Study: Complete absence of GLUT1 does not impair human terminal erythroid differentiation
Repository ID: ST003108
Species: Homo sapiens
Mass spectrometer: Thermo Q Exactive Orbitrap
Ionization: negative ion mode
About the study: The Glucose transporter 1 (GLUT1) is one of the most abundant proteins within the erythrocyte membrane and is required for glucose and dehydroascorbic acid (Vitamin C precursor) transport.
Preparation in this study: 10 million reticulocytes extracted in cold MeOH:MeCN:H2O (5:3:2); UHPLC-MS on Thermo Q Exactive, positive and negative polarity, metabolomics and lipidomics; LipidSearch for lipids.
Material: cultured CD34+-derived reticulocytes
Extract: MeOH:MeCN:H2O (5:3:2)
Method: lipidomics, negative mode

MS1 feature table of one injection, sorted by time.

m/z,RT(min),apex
156.9799,2.88,1.2e5
192.8556,2.88,1.0e5
1015.6168,2.88,9.1e4
515.2140,2.88,8.7e4
218.8759,2.88,8.2e4
459.3479,2.88,5.9e4
577.2302,2.88,5.8e4
165.8363,2.88,4.9e4
534.3557,2.88,4.7e4
714.5164,2.88,3.6e4
607.2622,2.88,3.5e4
421.3324,2.88,3.3e4
339.2903,2.88,3.2e4
225.9261,2.88,3.0e4
143.9902,2.88,2.8e4
473.2830,2.88,2.7e4
595.5307,2.88,2.6e4
470.2609,2.89,1.2e5
144.8652,2.89,1.1e5
393.2778,2.89,5.9e4
163.8393,2.89,5.5e4
535.3426,2.89,4.5e4
403.3061,2.89,4.3e4
551.4680,2.89,4.0e4
453.3948,2.89,2.8e4
221.0813,2.89,2.5e4
305.2483,2.89,2.4e4
171.0653,2.89,2.1e4
900.5976,2.89,1.2e5
171.8843,2.89,1.1e5
247.8922,2.89,8.5e4
495.3691,2.89,7.2e4
170.8322,2.89,3.5e4
415.2162,2.89,3.1e4
187.1332,2.89,2.9e4
609.5460,2.89,2.5e4
369.3375,2.89,2.3e4
271.9406,2.89,2.2e4
327.2544,2.89,2.2e4
313.1660,2.89,2.1e4
351.2513,2.91,1.6e5
459.2262,2.91,1.6e5
949.5217,2.91,1.4e5
166.0863,2.91,1.4e5
951.5357,2.91,1.3e5
460.2244,2.91,1.3e5
454.3898,2.91,1.1e5
173.0809,2.91,1.0e5
341.2232,2.91,1.0e5
200.1322,2.91,1.0e5
389.2798,2.91,1.0e5
757.6561,2.91,1.0e5
447.2705,2.91,9.4e4
475.2651,2.91,8.9e4
425.2758,2.91,8.9e4
383.1894,2.91,7.4e4
465.1747,2.91,6.6e4
463.3457,2.91,6.4e4
877.5504,2.91,6.2e4
428.3380,2.91,5.1e4
692.4511,2.91,4.4e4
750.4712,2.91,4.0e4
942.6079,2.91,3.7e4
212.1286,2.91,3.5e4
800.5081,2.91,3.3e4
211.1445,2.91,3.1e4
198.1128,2.91,2.9e4
173.0445,2.91,2.8e4
1255.7507,2.91,2.8e4
245.1027,2.91,2.6e4
299.1499,2.91,2.6e4
294.1348,2.91,2.5e4
519.2964,2.91,2.4e4
171.1129,2.91,2.3e4
169.1223,2.91,2.2e4
816.5397,2.92,1.4e5
947.5900,2.92,1.3e5
463.3793,2.92,1.2e5
1010.5847,2.92,1.2e5
854.5549,2.92,1.0e5
814.5239,2.92,9.5e4
1107.5719,2.92,6.1e4
182.0814,2.92,4.4e4
477.2133,2.92,4.3e4
197.9057,2.92,3.6e4
812.5087,2.92,3.2e4
875.1463,2.92,3.1e4
373.0450,2.92,3.0e4
489.2493,2.92,3.0e4
151.0501,2.92,2.9e4
255.1240,2.92,2.7e4
481.3021,2.92,2.6e4
220.1462,2.92,2.4e4
824.5090,2.93,1.4e5
802.5235,2.93,1.4e5
573.4162,2.93,1.3e5
529.3898,2.93,1.1e5
880.5719,2.93,9.5e4
901.5458,2.93,9.4e4
977.5531,2.93,7.1e4
